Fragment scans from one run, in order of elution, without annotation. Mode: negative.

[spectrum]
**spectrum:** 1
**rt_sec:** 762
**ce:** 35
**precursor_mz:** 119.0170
59.014, 100

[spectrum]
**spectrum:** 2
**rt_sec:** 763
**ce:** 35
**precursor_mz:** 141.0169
59.014, 100

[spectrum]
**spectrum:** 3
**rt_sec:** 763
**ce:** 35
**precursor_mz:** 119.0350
59.013, 100

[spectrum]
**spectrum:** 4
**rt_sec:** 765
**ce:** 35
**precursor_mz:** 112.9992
68.995, 100

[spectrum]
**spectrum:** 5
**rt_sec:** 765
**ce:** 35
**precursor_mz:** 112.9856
112.985, 4
68.995, 100

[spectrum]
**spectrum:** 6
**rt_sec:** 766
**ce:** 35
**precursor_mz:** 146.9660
144.996, 3
76.970, 6
61.988, 100

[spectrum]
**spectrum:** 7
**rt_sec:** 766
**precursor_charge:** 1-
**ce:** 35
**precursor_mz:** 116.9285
116.928, 89
99.925, 100
73.029, 5
59.014, 5

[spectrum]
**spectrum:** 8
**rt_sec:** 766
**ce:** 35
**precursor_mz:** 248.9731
248.973, 100
206.978, 1
178.983, 2
111.008, 2
79.957, 2
61.988, 1
59.014, 1

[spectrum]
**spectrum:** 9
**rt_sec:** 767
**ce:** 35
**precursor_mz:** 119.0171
59.014, 100

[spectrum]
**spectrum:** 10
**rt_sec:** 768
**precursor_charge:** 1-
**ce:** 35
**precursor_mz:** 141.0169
59.014, 100

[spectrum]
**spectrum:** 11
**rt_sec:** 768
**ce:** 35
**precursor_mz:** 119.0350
59.013, 100

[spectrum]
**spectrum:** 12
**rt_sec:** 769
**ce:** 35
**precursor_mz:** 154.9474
154.947, 5
59.014, 100

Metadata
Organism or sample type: Homo sapiens
Mass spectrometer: Thermo Orbitrap Fusion Lumos Tribrid
This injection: clinical group: leukemia; method: HILIC negative mode; material: pre-infusion CD19 CAR-T cells; outcome: Short term responders; sample source: CAR-T cells
Title: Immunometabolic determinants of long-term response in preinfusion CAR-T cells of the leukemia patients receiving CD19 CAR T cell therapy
